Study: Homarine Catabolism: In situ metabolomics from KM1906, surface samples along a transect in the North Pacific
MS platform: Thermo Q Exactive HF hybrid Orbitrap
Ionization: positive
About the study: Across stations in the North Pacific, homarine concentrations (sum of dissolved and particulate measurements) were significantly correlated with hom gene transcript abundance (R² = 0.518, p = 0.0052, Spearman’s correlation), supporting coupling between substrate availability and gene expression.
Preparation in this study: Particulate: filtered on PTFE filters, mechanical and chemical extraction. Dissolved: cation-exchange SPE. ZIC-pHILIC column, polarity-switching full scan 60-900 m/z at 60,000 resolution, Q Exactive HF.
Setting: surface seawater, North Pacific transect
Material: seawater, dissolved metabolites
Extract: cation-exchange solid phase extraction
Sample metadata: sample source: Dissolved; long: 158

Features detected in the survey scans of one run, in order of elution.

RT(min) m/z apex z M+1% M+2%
1.98 125.096 5.6e4 - - -
1.98 107.061 4.8e4 - - -
1.98 152.107 4.6e4 - - -
1.98 106.066 3.9e4 - - -
1.98 105.045 3.8e4 - - -
1.98 198.055 2.8e4 - - -
1.98 120.081 2.6e4 - - -
1.98 91.051 2.5e4 - - -
1.98 108.045 1.7e4 - - -
2.00 140.107 6.7e4 - - -
2.00 150.085 6.6e4 - - -
2.00 123.097 4.2e4 - - -
2.00 220.155 3.6e4 - - -
2.00 225.110 3.2e4 - - -
2.00 192.160 3.2e4 - - -
2.00 121.086 3.1e4 - - -
2.00 209.139 3.1e4 - - -
2.00 224.186 2.7e4 - - -
2.00 493.329 2.6e4 - - -
2.00 199.144 2.4e4 - - -
2.00 355.369 2.1e4 - - -
2.00 113.046 2.0e4 - - -
2.00 196.076 1.7e4 - - -
2.01 148.076 6.8e4 - - -
2.01 85.065 4.8e4 - - -
2.01 289.249 4.0e4 - - -
2.01 152.098 3.1e4 - - -
2.01 130.123 2.8e4 - - -
2.01 184.038 2.1e4 - - -
2.03 244.191 6.8e4 - - -
2.03 149.096 4.6e4 - - -
2.03 285.147 3.1e4 - - -
2.03 130.065 2.9e4 - - -
2.04 211.087 4.7e4 - - -
2.04 216.096 4.6e4 - - -
2.04 153.102 3.5e4 - - -
2.04 144.928 3.2e4 - - -
2.04 260.186 2.6e4 - - -
2.04 250.052 2.5e4 - - -
2.04 173.129 2.4e4 - - -
2.04 214.180 2.3e4 - - -
2.06 172.039 5.4e4 - - -
2.06 138.085 4.2e4 - - -
2.06 243.055 3.0e4 - - -
2.06 223.154 2.2e4 - - -
2.06 338.057 2.1e4 - - -
2.06 216.066 1.8e4 - - -
2.06 316.165 1.6e4 - - -
2.07 343.296 5.6e4 - - -
2.07 189.114 5.3e4 - - -
2.07 105.044 2.9e4 - - -
2.07 157.097 2.0e4 - - -
2.07 167.112 1.9e4 - - -
2.09 250.086 3.7e4 - - -
2.09 157.084 2.9e4 - - -
2.09 127.039 2.5e4 - - -
2.09 219.048 2.0e4 - - -
2.11 466.982 4.6e4 - - -
2.11 428.276 2.2e4 - - -
2.11 128.071 1.9e4 - - -
2.12 141.114 7.8e4 - - -
2.12 513.134 6.9e4 - - -
2.12 490.059 6.2e4 - - -
2.12 312.229 4.5e4 - - -
2.12 105.045 4.0e4 - - -
2.12 82.053 4.0e4 - - -
2.12 145.076 3.2e4 - - -
2.12 304.176 2.5e4 - - -
2.12 128.144 2.2e4 - - -
2.12 199.049 2.1e4 - - -
2.12 101.108 2.1e4 - - -
2.12 179.118 2.1e4 - - -
2.12 208.155 1.8e4 - - -
2.12 278.196 1.6e4 - - -
2.12 183.169 1.6e4 - - -
2.14 240.181 6.5e4 - - -
2.14 264.115 4.4e4 - - -
2.14 160.076 3.9e4 - - -
2.14 115.089 3.6e4 - - -
2.14 182.139 3.5e4 - - -
2.14 299.149 2.8e4 - - -
2.14 113.060 2.8e4 - - -
2.14 445.000 2.7e4 - - -
2.14 201.160 2.3e4 - - -
2.14 134.071 1.9e4 - - -
2.14 358.234 1.8e4 - - -
2.14 160.153 1.6e4 - - -
2.14 271.167 1.5e4 - - -
2.15 143.118 6.7e4 - - -
2.15 134.090 6.0e4 - - -
2.15 134.060 4.4e4 - - -
2.15 160.133 3.1e4 - - -
2.15 440.045 2.7e4 - - -
2.15 135.081 2.1e4 - - -
2.15 275.233 2.0e4 - - -
2.15 355.369 1.9e4 - - -
2.17 197.097 6.7e4 - - -
2.17 113.079 3.4e4 - - -
2.17 200.238 2.6e4 - - -
2.17 84.081 2.3e4 - - -
2.17 165.091 2.1e4 - - -
2.18 198.113 4.7e4 - - -
2.18 122.060 4.1e4 - - -
2.18 174.149 2.6e4 - - -
2.18 213.113 2.3e4 - - -
2.20 173.071 3.7e4 - - -
2.20 226.084 2.8e4 - - -
2.20 304.249 2.1e4 - - -
2.21 254.139 1.8e4 - - -
2.23 188.128 7.0e4 - - -
2.23 172.076 4.9e4 - - -
2.23 254.046 4.8e4 - - -
2.23 234.170 3.5e4 - - -
2.23 243.134 3.0e4 - - -
2.23 109.077 3.0e4 - - -
2.23 140.071 3.0e4 - - -
2.23 316.164 2.5e4 - - -
2.23 173.117 2.1e4 - - -
2.23 330.192 2.0e4 - - -
2.23 268.155 1.8e4 - - -
2.25 211.108 7.7e4 - - -
2.25 256.166 7.6e4 - - -
2.25 195.113 7.2e4 - - -
2.25 223.971 7.1e4 - - -
2.25 225.135 6.6e4 - - -
2.25 204.123 6.2e4 - - -
2.25 208.097 6.0e4 - - -
2.25 142.086 5.8e4 - - -
2.25 139.087 5.7e4 - - -
2.25 137.071 5.6e4 - - -
2.25 237.124 5.3e4 - - -
2.25 116.071 5.3e4 - - -
2.25 169.098 5.2e4 - - -
2.25 230.970 5.1e4 - - -
2.25 249.124 5.1e4 - - -
2.25 212.128 4.9e4 - - -
2.25 141.091 4.9e4 - - -
2.25 198.055 4.9e4 - - -
2.25 216.066 4.8e4 - - -
2.25 183.113 4.5e4 - - -
2.25 209.129 4.4e4 - - -
2.25 181.097 4.1e4 - - -
2.25 172.097 4.1e4 - - -
2.25 167.082 4.0e4 - - -
2.25 244.155 3.9e4 - - -
2.25 238.108 3.8e4 - - -
2.25 196.097 3.8e4 - - -
2.25 213.124 3.8e4 - - -
2.25 192.102 3.6e4 - - -
2.25 161.071 3.6e4 - - -
2.25 155.082 3.5e4 - - -
2.25 266.082 3.5e4 - - -
2.25 197.129 3.4e4 - - -
2.25 210.113 3.4e4 - - -
2.25 216.123 3.4e4 - - -
2.25 228.123 3.4e4 - - -
2.25 178.086 3.4e4 - - -
2.25 199.097 3.3e4 - - -
2.25 224.128 3.3e4 - - -
2.25 271.957 3.2e4 - - -
2.25 137.096 3.2e4 - - -
2.25 170.154 3.1e4 - - -
2.25 240.123 3.1e4 - - -
2.25 221.129 2.9e4 - - -
2.25 226.108 2.8e4 - - -
2.25 111.044 2.7e4 - - -
2.25 195.077 2.6e4 - - -
2.25 251.139 2.4e4 - - -
2.25 199.108 2.3e4 - - -
2.25 155.070 2.3e4 - - -
2.25 170.081 2.3e4 - - -
2.25 362.170 2.1e4 - - -
2.25 264.160 2.0e4 - - -
2.25 166.123 1.9e4 - - -
2.25 199.144 1.9e4 - - -
2.26 230.248 7.7e4 - - -
2.26 232.155 7.6e4 - - -
2.26 169.086 7.0e4 - - -
2.26 101.080 7.0e4 - - -
2.26 211.144 6.4e4 - - -
2.26 315.301 6.3e4 - - -
2.26 202.144 5.9e4 - - -
2.26 197.071 5.3e4 - - -
2.26 136.076 5.0e4 - - -
2.26 227.140 4.8e4 - - -
2.26 127.087 4.4e4 - - -
2.26 225.969 4.4e4 - - -
2.26 184.097 4.3e4 - - -
2.26 271.997 3.7e4 - - -
2.26 213.066 3.5e4 - - -
2.26 222.113 3.5e4 - - -
2.26 225.124 3.4e4 - - -
2.26 241.105 3.0e4 - - -
2.26 141.102 2.9e4 - - -
2.26 83.050 2.7e4 - - -
2.26 93.070 2.4e4 - - -
2.26 120.081 2.3e4 - - -
2.26 227.320 2.2e4 - - -
2.28 173.129 7.0e4 - - -
2.28 82.066 6.0e4 - - -
2.28 173.081 4.9e4 - - -
2.28 191.084 4.7e4 - - -
2.28 315.158 3.5e4 - - -
2.28 125.082 3.3e4 - - -
2.28 235.118 3.2e4 - - -
2.28 195.088 3.0e4 - - -
2.28 160.097 2.6e4 - - -
2.28 139.050 2.5e4 - - -
2.29 189.066 3.9e4 - - -
2.29 157.170 2.3e4 - - -
2.31 278.904 3.0e4 - - -
2.31 117.066 2.1e4 - - -
2.31 230.085 2.0e4 - - -
2.32 139.018 5.4e4 - - -
2.32 213.076 3.8e4 - - -
2.32 126.128 2.1e4 - - -
2.32 425.267 1.8e4 - - -
2.32 105.070 1.6e4 - - -
2.34 97.992 3.2e4 - - -
2.34 193.095 2.4e4 - - -
2.34 158.081 2.2e4 - - -
2.34 100.040 1.7e4 - - -
2.34 239.128 1.5e4 - - -
2.36 396.917 3.1e4 - - -
2.36 263.042 1.7e4 - - -
2.36 438.380 1.6e4 - - -
2.36 251.985 1.5e4 - - -
2.37 356.280 1.5e4 - - -
2.39 212.033 3.3e4 - - -
2.39 168.946 2.8e4 - - -
2.39 240.919 1.8e4 - - -
2.40 286.118 7.0e4 - - -
2.40 256.059 2.9e4 - - -
2.40 148.039 1.5e4 - - -
2.42 148.035 1.9e4 - - -
2.42 90.111 1.6e4 - - -
2.42 273.254 1.6e4 - - -
2.43 208.935 1.9e4 - - -
2.43 330.264 1.6e4 - - -
2.45 88.096 2.6e4 - - -
2.45 117.139 1.7e4 - - -
2.45 81.071 1.7e4 - - -
2.46 235.081 3.2e4 - - -
2.46 72.045 2.2e4 - - -
2.48 134.090 2.7e4 - - -
2.48 136.103 2.3e4 - - -
2.48 71.050 2.1e4 - - -
2.48 160.133 2.0e4 - - -
2.48 185.117 1.5e4 - - -
2.49 166.975 1.9e4 - - -
2.49 123.041 1.6e4 - - -
2.49 130.967 1.5e4 - - -
2.51 218.937 3.1e4 - - -
2.51 193.102 1.6e4 - - -
2.51 113.079 1.5e4 - - -
2.51 153.102 1.4e4 - - -
2.53 355.935 5.3e4 - - -
2.53 235.913 3.5e4 - - -
2.53 187.050 3.1e4 - - -
2.53 398.994 1.9e4 - - -
2.53 356.881 1.7e4 - - -
2.54 233.915 2.7e4 - - -
2.54 103.956 1.9e4 - - -
2.54 184.061 1.8e4 - - -
2.54 195.129 1.5e4 - - -
2.56 149.014 4.5e4 - - -
2.56 151.012 2.8e4 - - -
2.56 438.380 1.7e4 - - -
2.56 160.023 1.7e4 - - -
2.56 80.949 1.5e4 - - -
2.57 84.045 2.1e4 - - -
2.57 162.033 2.0e4 - - -
2.57 208.935 1.7e4 - - -
2.59 141.038 4.9e4 - - -
2.61 227.315 2.3e4 - - -
2.61 202.144 2.0e4 - - -
2.62 150.128 1.6e4 - - -
2.64 144.928 4.1e4 - - -
2.64 358.235 2.2e4 - - -
2.64 171.102 2.1e4 - - -
2.64 109.065 1.7e4 - - -
2.65 163.050 4.6e4 - - -
2.65 104.108 2.0e4 - - -
2.65 183.030 1.6e4 - - -
2.67 138.055 6.2e4 - - -
2.68 203.139 1.6e4 - - -
2.68 447.348 1.5e4 - - -
2.70 137.108 2.6e4 - - -
2.73 198.149 1.5e4 - - -
2.73 438.380 1.5e4 - - -
2.75 339.088 2.3e4 - - -
2.75 134.097 2.1e4 - - -
2.75 230.085 2.0e4 - - -
2.75 340.349 1.8e4 - - -
2.75 121.040 1.7e4 - - -
2.76 84.056 4.4e4 - - -
2.76 85.052 3.6e4 - - -
2.76 126.128 2.1e4 - - -
2.76 139.112 2.0e4 - - -
2.76 150.128 2.0e4 - - -
2.76 120.081 1.9e4 - - -
2.76 141.091 1.9e4 - - -
2.76 130.065 1.8e4 - - -
2.76 185.117 1.6e4 - - -
2.76 105.070 1.6e4 - - -
2.78 123.056 4.1e4 - - -
2.78 111.067 3.3e4 - - -
2.78 199.049 2.6e4 - - -
2.78 475.298 2.4e4 - - -
2.78 124.097 2.4e4 - - -
2.78 338.057 2.0e4 - - -
2.78 302.306 1.9e4 - - -
2.78 124.040 1.8e4 - - -
2.78 115.051 1.8e4 - - -
2.78 663.455 1.7e4 - - -
2.78 334.311 1.7e4 - - -
2.78 394.353 1.6e4 - - -
2.80 135.097 7.4e4 - - -
2.80 315.191 5.0e4 - - -
2.80 110.072 3.4e4 - - -
2.80 155.045 3.4e4 - - -
2.80 552.872 2.0e4 - - -
2.80 165.139 1.8e4 - - -
2.80 108.045 1.8e4 - - -
2.80 153.128 1.5e4 - - -
2.81 400.888 7.0e4 - - -
2.81 304.176 1.7e4 - - -
2.83 69.045 7.2e4 - - -
2.83 360.249 4.9e4 - - -
2.83 137.035 3.0e4 - - -
2.83 91.051 2.6e4 - - -
2.83 68.050 2.1e4 - - -
2.83 122.060 2.1e4 - - -
2.83 216.123 1.7e4 - - -
2.84 262.144 1.6e4 - - -
2.84 425.268 1.6e4 - - -
2.84 497.970 1.5e4 - - -
2.86 114.105 2.4e4 - - -
2.86 318.301 1.5e4 - - -
2.87 194.998 1.5e4 - - -
2.89 482.406 1.9e4 - - -
2.89 140.082 1.9e4 - - -
2.89 191.013 1.7e4 - - -
2.89 148.039 1.6e4 - - -
2.91 343.155 1.6e4 - - -
2.91 209.154 1.5e4 - - -
2.92 111.056 5.4e4 - - -
2.92 335.979 4.2e4 - - -
2.92 124.112 2.3e4 - - -
2.92 305.108 1.9e4 - - -
2.92 371.327 1.7e4 - - -
2.92 73.040 1.7e4 - - -
2.92 264.160 1.7e4 - - -
2.94 193.095 2.1e4 - - -
2.94 401.888 2.0e4 - - -
2.94 389.090 1.5e4 - - -
2.95 131.076 7.1e4 - - -
2.97 199.054 1.7e4 - - -
2.97 316.188 1.6e4 - - -
2.97 273.254 1.6e4 - - -
2.98 432.239 1.6e4 - - -
3.01 216.066 6.3e4 - - -
3.01 153.057 1.9e4 - - -
3.01 246.243 1.6e4 - - -
3.03 152.128 2.2e4 - - -
3.03 340.349 1.6e4 - - -
3.06 71.069 2.6e4 - - -
3.06 117.139 2.0e4 - - -
3.06 142.004 1.7e4 - - -
3.06 227.312 1.7e4 - - -
3.06 105.034 1.6e4 - - -
3.08 141.114 7.2e4 - - -
3.08 208.191 1.7e4 - - -
3.08 158.081 1.6e4 - - -
3.09 192.096 5.2e4 - - -
3.09 250.051 3.7e4 - - -
3.09 193.102 2.3e4 - - -
3.09 197.021 1.9e4 - - -
3.09 160.023 1.5e4 - - -
3.11 198.149 1.9e4 - - -
3.11 167.082 1.6e4 - - -
3.12 185.165 3.7e4 - - -
3.12 157.097 2.7e4 - - -
3.12 160.133 1.9e4 - - -
3.12 192.123 1.6e4 - - -
3.12 185.173 1.5e4 - - -
3.12 153.066 1.5e4 - - -
3.14 382.877 2.1e4 - - -
3.14 230.065 1.6e4 - - -
3.14 211.200 1.5e4 - - -
3.15 234.134 1.8e4 - - -
3.15 182.118 1.7e4 - - -
3.17 399.395 1.8e4 - - -
3.17 234.918 1.5e4 - - -
3.19 166.050 2.6e4 - - -
3.19 150.092 1.7e4 - - -
3.19 134.097 1.5e4 - - -
3.20 428.276 2.3e4 - - -
3.20 273.254 2.1e4 - - -
3.20 197.129 1.5e4 - - -
